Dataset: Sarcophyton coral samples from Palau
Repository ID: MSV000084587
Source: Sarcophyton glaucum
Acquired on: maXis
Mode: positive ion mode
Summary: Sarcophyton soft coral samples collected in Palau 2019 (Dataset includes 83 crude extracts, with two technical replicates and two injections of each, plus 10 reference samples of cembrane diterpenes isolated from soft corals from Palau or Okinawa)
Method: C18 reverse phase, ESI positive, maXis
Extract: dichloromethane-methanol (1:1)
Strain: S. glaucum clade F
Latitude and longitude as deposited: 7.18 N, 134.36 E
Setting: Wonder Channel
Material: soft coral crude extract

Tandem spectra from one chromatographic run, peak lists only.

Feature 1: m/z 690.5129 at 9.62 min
mz,intensity
169.972,5
325.263,13
374.295,12
438.298,35
439.298,10
626.508,21
627.515,12
687.484,26
688.491,14
690.512,100

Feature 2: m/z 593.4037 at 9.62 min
mz,intensity
305.122,9
337.166,21
339.182,100
340.184,22
341.198,37
367.179,24
368.182,8
489.353,14
561.374,14
591.406,12

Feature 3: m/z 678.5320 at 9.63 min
mz,intensity
157.077,41
175.088,93
203.086,100
211.129,40
269.174,63
297.170,68
333.194,64
367.178,94
675.465,49
676.513,54

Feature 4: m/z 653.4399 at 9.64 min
mz,intensity
337.167,68
338.169,13
339.180,18
397.190,83
398.196,22
399.208,31
532.512,13
593.419,22
595.431,13
653.439,100

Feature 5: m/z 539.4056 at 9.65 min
mz,intensity
145.074,2
159.090,2
183.094,2
209.113,2
265.179,2
282.264,2
283.152,20
284.156,4
536.609,2
539.404,100

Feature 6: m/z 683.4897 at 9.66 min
mz,intensity
124.013,10
163.050,12
165.066,22
177.066,12
203.086,13
273.171,12
283.154,11
301.168,28
333.194,100
334.197,18

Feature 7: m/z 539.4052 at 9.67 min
mz,intensity
121.071,2
159.090,2
183.095,2
225.143,2
282.265,5
283.152,23
284.157,3
285.168,3
536.610,6
539.405,100

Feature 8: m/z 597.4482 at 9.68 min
mz,intensity
339.182,39
340.186,11
341.199,24
342.203,8
343.214,13
345.204,4
345.227,5
594.423,4
595.433,42
597.448,100

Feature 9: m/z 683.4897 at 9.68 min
mz,intensity
163.051,10
165.066,22
177.069,10
203.087,15
283.154,16
301.167,42
302.172,8
333.195,100
334.199,23
681.476,9

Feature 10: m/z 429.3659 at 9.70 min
mz,intensity
149.069,11
163.087,21
165.066,100
166.069,9
177.068,21
187.089,8
191.085,17
205.102,17
219.118,10
429.364,14

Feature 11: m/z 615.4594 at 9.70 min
mz,intensity
357.195,12
357.231,3
359.210,18
360.213,5
361.225,5
582.453,3
612.462,23
612.517,11
613.446,55
615.459,100

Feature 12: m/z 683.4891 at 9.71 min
mz,intensity
163.051,13
165.067,25
203.085,16
273.170,13
283.153,15
301.166,30
322.299,16
333.195,100
334.198,20
683.494,11

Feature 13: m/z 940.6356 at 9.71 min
mz,intensity
104.074,9
132.072,4
314.089,12
544.361,64
545.365,23
546.368,5
562.370,24
563.377,8
564.374,3
940.634,100

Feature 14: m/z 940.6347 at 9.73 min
mz,intensity
104.074,7
314.088,12
544.362,67
545.364,23
546.367,4
562.373,24
563.377,5
940.634,100

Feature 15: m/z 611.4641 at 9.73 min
mz,intensity
325.205,7
353.198,13
355.213,16
357.195,13
359.209,14
581.453,7
608.428,9
608.496,8
609.444,28
611.462,100

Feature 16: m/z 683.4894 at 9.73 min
mz,intensity
165.066,27
177.067,16
273.170,15
301.166,46
333.195,100
334.198,32
625.446,25
680.528,15
681.496,23
683.494,30

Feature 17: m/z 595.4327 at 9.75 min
mz,intensity
277.165,6
337.164,17
338.168,7
339.182,100
340.185,23
341.198,59
342.201,12
343.213,11
593.410,26
595.432,77

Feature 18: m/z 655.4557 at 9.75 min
mz,intensity
339.181,42
340.186,9
397.192,4
399.206,57
400.209,14
595.430,9
596.433,7
653.443,7
653.476,7
655.456,100

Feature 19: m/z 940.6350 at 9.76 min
mz,intensity
104.075,6
132.074,2
314.089,7
544.360,60
545.363,24
546.372,5
562.372,23
563.375,9
665.218,5
940.635,100

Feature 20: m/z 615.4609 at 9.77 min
mz,intensity
357.192,4
358.194,2
359.210,6
360.221,2
361.229,3
612.447,4
612.519,7
613.366,2
613.445,21
615.460,100

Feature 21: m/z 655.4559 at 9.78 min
mz,intensity
339.183,51
340.186,10
399.206,58
400.212,18
401.220,5
514.497,6
532.509,5
595.432,13
653.470,10
655.456,100

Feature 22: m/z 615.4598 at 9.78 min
mz,intensity
301.200,1
357.193,6
359.212,6
360.212,2
360.243,1
361.225,3
612.442,4
612.519,7
613.445,21
615.460,100

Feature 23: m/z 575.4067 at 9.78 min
mz,intensity
159.090,11
277.168,9
317.193,18
323.187,100
324.190,27
325.200,14
572.436,34
573.413,64
573.444,73
575.408,67

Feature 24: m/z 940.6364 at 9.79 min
mz,intensity
104.075,8
132.074,4
314.086,11
544.362,70
545.364,25
546.369,5
562.371,28
563.373,11
665.228,5
940.635,100

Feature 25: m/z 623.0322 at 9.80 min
mz,intensity
331.943,11
393.962,19
413.971,14
415.965,12
455.982,13
475.988,18
477.985,34
540.004,86
558.016,30
623.032,100

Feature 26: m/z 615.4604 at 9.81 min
mz,intensity
247.113,7
297.192,6
357.194,65
358.198,14
359.211,18
361.272,13
612.466,35
612.518,24
613.449,83
615.460,100

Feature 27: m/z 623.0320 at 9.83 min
mz,intensity
331.943,11
393.963,20
413.970,13
415.965,12
455.983,15
475.991,21
477.984,38
540.004,91
558.016,30
623.032,100

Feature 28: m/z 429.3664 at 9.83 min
mz,intensity
149.070,14
163.087,17
165.066,100
166.071,13
167.045,6
177.069,15
191.084,15
205.102,18
219.119,9
429.365,12

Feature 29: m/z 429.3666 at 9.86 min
mz,intensity
137.068,8
149.069,13
163.087,17
165.066,100
166.069,12
177.068,17
191.085,15
205.101,18
219.119,10
429.368,16

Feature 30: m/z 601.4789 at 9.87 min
mz,intensity
341.197,1
342.202,2
343.214,4
344.219,1
345.229,17
346.235,3
555.470,3
598.450,8
599.461,26
601.479,100

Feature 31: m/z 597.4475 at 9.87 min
mz,intensity
339.183,40
340.186,8
341.198,17
343.215,15
345.229,29
553.458,7
555.469,7
594.425,7
595.432,100
597.448,78

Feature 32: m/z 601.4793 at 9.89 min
mz,intensity
341.198,2
342.202,2
343.211,8
344.217,2
345.229,18
346.233,5
555.473,3
598.452,7
599.464,34
601.479,100

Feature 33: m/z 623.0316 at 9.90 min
mz,intensity
369.194,17
393.962,21
415.965,13
455.982,15
475.989,19
477.985,32
540.004,94
541.006,12
558.016,28
623.031,100

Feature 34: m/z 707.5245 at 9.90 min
mz,intensity
321.155,4
449.256,4
451.278,19
452.280,8
585.518,5
644.532,6
704.527,9
705.510,16
705.554,10
707.524,100

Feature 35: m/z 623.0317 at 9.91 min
mz,intensity
369.195,26
393.961,20
413.968,13
415.965,13
455.982,17
475.988,18
477.984,33
540.004,86
558.013,27
623.032,100

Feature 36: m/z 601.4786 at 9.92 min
mz,intensity
337.166,6
342.202,5
343.213,17
344.218,5
345.229,21
346.232,6
555.474,4
598.449,17
599.462,58
601.478,100

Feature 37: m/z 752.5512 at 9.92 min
mz,intensity
276.253,11
497.305,11
498.308,8
581.451,7
688.550,20
689.546,9
692.527,5
749.521,100
750.524,51
752.552,57

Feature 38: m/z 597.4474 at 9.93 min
mz,intensity
339.181,20
341.197,33
342.204,7
343.212,21
344.217,5
345.230,13
520.384,5
594.422,15
595.431,55
597.449,100

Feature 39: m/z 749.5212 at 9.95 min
mz,intensity
184.050,4
313.261,2
361.263,1
493.274,7
494.277,2
497.305,18
498.309,5
746.595,2
747.581,1
749.520,100

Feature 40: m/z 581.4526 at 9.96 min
mz,intensity
267.196,7
323.153,10
323.186,21
325.202,67
326.205,17
327.217,24
344.249,5
578.429,10
579.438,91
581.451,100

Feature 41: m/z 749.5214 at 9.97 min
mz,intensity
184.051,7
313.260,3
361.263,2
493.273,8
494.277,2
497.304,19
498.308,6
581.448,2
746.600,2
749.521,100

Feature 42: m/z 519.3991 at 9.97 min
mz,intensity
95.052,1
159.091,1
237.128,13
238.134,1
269.209,1
280.252,1
477.350,3
516.399,4
517.405,4
519.399,100

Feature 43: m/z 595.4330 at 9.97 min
mz,intensity
337.165,35
338.170,7
339.183,45
340.185,11
341.198,36
342.201,6
343.213,16
592.406,18
593.418,26
595.433,100

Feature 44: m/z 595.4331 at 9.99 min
mz,intensity
325.201,9
337.168,12
339.182,31
340.185,7
341.198,23
342.201,5
343.214,23
592.407,25
593.415,25
595.433,100

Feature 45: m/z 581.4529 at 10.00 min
mz,intensity
323.187,22
324.190,4
325.203,42
326.206,13
327.183,3
327.217,14
328.224,4
578.426,7
579.436,44
581.453,100

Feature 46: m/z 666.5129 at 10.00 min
mz,intensity
147.987,4
374.293,15
375.299,5
438.294,32
439.297,8
558.486,3
602.511,32
603.514,14
663.500,3
666.512,100

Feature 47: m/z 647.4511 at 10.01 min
mz,intensity
264.253,12
352.312,16
353.312,7
502.495,15
520.505,16
535.320,17
581.454,8
644.459,49
645.465,21
647.451,100

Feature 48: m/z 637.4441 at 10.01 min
mz,intensity
321.170,20
322.174,5
381.195,100
382.199,26
383.207,4
637.444,70

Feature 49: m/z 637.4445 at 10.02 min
mz,intensity
321.170,22
322.174,5
381.195,100
382.198,24
383.203,4
637.444,61

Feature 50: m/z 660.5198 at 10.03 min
mz,intensity
253.179,7
299.187,14
408.284,7
596.500,6
597.445,4
657.472,100
658.476,52

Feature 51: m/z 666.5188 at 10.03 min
mz,intensity
183.079,56
259.154,22
319.178,40
347.211,62
438.293,34
602.512,30
603.462,60
604.467,24
612.498,34
666.511,100

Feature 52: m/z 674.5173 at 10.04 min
mz,intensity
358.300,14
422.300,38
423.303,11
610.518,35
611.520,18
612.498,10
613.499,10
671.484,8
672.500,6
674.517,100

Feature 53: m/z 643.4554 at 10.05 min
mz,intensity
385.226,3
387.205,5
500.479,3
502.493,4
518.495,3
520.504,5
535.320,3
640.464,3
641.476,9
643.455,100

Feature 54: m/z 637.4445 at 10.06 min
mz,intensity
321.169,26
379.176,19
381.194,100
382.198,25
383.209,12
383.246,10
577.420,13
579.438,11
635.428,17
637.444,65

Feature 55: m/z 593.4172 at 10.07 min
mz,intensity
337.166,100
338.169,22
593.416,15

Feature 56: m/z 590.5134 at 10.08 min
mz,intensity
337.166,100
338.170,15

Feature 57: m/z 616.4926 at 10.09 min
mz,intensity
157.077,26
175.052,32
213.107,39
269.176,38
297.171,48
315.184,82
359.214,41
540.000,48
613.479,100
614.484,58

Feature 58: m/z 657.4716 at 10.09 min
mz,intensity
355.211,7
399.206,5
401.225,5
595.434,8
597.453,5
599.465,6
654.505,5
655.455,21
655.490,16
657.472,100

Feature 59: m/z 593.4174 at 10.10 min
mz,intensity
337.166,100
338.169,22
593.416,13

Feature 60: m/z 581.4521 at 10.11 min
mz,intensity
295.175,5
296.179,5
323.186,31
324.188,9
325.202,55
326.205,9
327.219,15
578.447,100
579.441,65
581.452,70

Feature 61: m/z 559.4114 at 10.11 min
mz,intensity
145.076,8
147.090,6
159.093,7
173.110,5
301.200,6
304.160,7
307.190,8
556.437,5
557.451,44
559.412,100

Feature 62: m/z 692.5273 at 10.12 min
mz,intensity
374.296,15
375.299,4
438.293,31
439.300,9
559.411,6
628.530,24
629.533,13
689.516,6
690.517,10
692.527,100

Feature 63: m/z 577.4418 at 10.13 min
mz,intensity
237.127,2
295.175,9
296.178,2
323.185,5
324.189,1
325.202,4
326.236,1
535.393,2
575.464,1
577.442,100

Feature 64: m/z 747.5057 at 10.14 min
mz,intensity
184.051,61
251.075,37
252.078,7
269.087,24
361.264,15
684.518,9
687.483,13
744.542,73
745.546,41
747.505,100

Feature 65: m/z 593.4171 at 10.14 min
mz,intensity
337.166,100
338.168,22
339.181,33
340.184,4
341.196,14
590.474,7
591.404,4
591.456,8
593.417,28

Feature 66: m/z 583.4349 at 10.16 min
mz,intensity
307.192,4
324.188,5
325.202,100
326.205,21
327.217,28
328.221,5
580.440,17
581.451,90
583.438,97

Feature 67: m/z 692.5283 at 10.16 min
mz,intensity
374.294,12
375.297,4
438.295,31
439.299,8
440.298,3
628.529,28
629.533,10
630.537,5
690.525,2
692.527,100

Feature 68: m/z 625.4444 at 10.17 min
mz,intensity
367.179,9
369.194,70
370.197,16
371.204,5
477.983,5
540.004,12
558.014,4
622.029,100
623.032,23
625.445,17

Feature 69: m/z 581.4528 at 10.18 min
mz,intensity
307.190,7
323.187,7
325.202,100
326.206,23
327.216,10
578.444,5
579.437,20
581.452,52

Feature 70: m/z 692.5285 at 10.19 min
mz,intensity
374.294,15
375.298,4
438.294,34
439.298,10
628.528,28
629.531,12
630.540,3
689.534,8
690.535,4
692.528,100

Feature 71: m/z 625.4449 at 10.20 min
mz,intensity
367.179,8
369.193,13
371.210,5
477.985,5
540.003,13
558.484,6
622.029,100
623.031,23
623.466,5

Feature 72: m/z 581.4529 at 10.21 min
mz,intensity
262.236,5
307.191,6
323.186,20
324.190,7
325.202,100
326.205,20
327.215,14
578.436,7
579.437,48
581.451,76

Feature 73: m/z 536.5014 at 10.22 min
mz,intensity
250.237,7
262.237,100
263.241,22
280.249,17

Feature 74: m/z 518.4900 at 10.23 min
mz,intensity
250.237,9
262.237,100
263.240,19
280.248,19

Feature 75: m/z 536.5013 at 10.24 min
mz,intensity
250.236,7
262.237,100
263.240,21
280.249,18

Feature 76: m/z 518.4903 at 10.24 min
mz,intensity
250.236,8
262.237,100
263.240,21
280.249,18
281.251,5

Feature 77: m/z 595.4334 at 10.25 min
mz,intensity
337.165,2
337.204,1
338.207,1
339.183,10
340.185,2
341.199,6
343.213,2
592.468,1
593.451,2
595.433,100

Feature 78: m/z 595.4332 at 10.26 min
mz,intensity
337.165,1
337.202,1
339.182,7
340.186,2
341.199,4
342.201,1
343.213,1
592.466,1
593.420,2
595.433,100

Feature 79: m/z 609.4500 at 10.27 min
mz,intensity
145.075,4
225.145,4
351.182,7
353.199,52
354.202,12
355.215,35
356.219,8
357.226,5
607.430,13
609.454,100

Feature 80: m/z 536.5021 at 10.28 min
mz,intensity
109.071,4
250.235,7
256.248,5
262.238,100
263.239,22
280.249,21
281.252,5
282.265,6
533.453,5

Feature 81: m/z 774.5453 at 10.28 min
mz,intensity
120.936,24
163.984,65
262.239,19
307.288,20
463.217,18
633.522,33
634.530,20
731.502,91
732.506,44
774.545,100

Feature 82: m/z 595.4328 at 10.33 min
mz,intensity
309.206,17
310.208,6
337.167,5
339.183,11
341.198,31
343.213,6
592.469,5
593.422,9
593.452,9
595.434,100

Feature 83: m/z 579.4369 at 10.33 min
mz,intensity
321.170,7
323.186,56
324.192,14
325.202,39
326.205,7
327.216,16
576.433,14
577.425,39
577.493,5
579.436,100

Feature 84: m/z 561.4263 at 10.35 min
mz,intensity
133.072,6
135.087,6
145.076,6
147.089,8
161.106,7
303.216,9
309.205,10
559.412,100
559.464,30
561.426,93

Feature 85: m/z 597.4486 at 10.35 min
mz,intensity
309.207,51
310.209,16
339.181,12
341.198,44
343.213,19
537.422,10
594.420,10
594.452,9
595.436,100
597.448,92

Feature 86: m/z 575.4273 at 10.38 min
mz,intensity
317.161,2
320.245,2
323.187,4
351.167,6
463.298,22
464.303,7
572.461,2
573.421,7
573.441,8
575.427,100

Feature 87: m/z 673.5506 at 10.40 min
mz,intensity
310.262,5
374.263,4
381.343,4
417.303,60
418.304,16
419.311,3
558.375,5
670.503,20
671.496,20
673.550,100

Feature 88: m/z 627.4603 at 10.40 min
mz,intensity
371.210,100
372.214,24
373.221,5
627.459,21

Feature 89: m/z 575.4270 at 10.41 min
mz,intensity
317.162,27
317.197,6
320.244,78
321.247,15
323.187,17
463.298,10
572.495,18
573.413,100
573.485,38
575.424,43

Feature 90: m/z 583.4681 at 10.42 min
mz,intensity
323.188,5
324.189,9
325.201,30
326.205,8
327.217,29
328.218,4
329.234,14
580.444,24
581.452,100
583.468,89

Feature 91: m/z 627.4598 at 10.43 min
mz,intensity
371.210,100
372.214,24
373.220,5
625.481,5
627.460,17

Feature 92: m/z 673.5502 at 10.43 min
mz,intensity
137.040,3
161.107,3
310.261,2
381.343,4
417.302,34
418.306,9
563.353,7
670.508,5
671.489,43
673.546,100

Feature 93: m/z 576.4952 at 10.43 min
mz,intensity
320.244,75
321.171,12
321.247,14
323.187,24
463.298,8
542.524,4
573.488,17
574.445,7
574.484,10
576.496,100

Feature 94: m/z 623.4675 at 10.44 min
mz,intensity
309.206,21
366.236,28
371.210,100
475.987,23
477.986,42
540.004,91
558.016,35
558.483,40
563.444,33
623.473,62

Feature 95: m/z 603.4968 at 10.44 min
mz,intensity
179.119,7
280.249,24
345.229,11
347.246,28
351.183,33
540.445,7
600.467,26
601.478,56
601.554,19
603.494,100

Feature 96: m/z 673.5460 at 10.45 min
mz,intensity
147.090,4
161.107,4
175.123,2
375.241,4
381.342,6
417.304,12
418.302,3
671.493,8
671.557,3
673.542,100

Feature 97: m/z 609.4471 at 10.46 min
mz,intensity
181.080,5
351.181,67
352.186,15
353.199,53
354.204,15
355.214,23
356.217,6
357.232,8
607.432,39
609.448,100

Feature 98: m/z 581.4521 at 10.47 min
mz,intensity
323.186,28
324.190,5
325.202,20
327.218,21
578.427,6
579.436,95
581.453,100

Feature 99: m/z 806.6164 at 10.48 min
mz,intensity
496.319,1
803.627,2
804.628,1
806.616,100

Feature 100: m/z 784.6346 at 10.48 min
mz,intensity
259.226,18
276.254,100
277.257,24
294.265,12
328.310,21
424.371,14
586.555,32
587.558,16
604.566,18
766.624,12
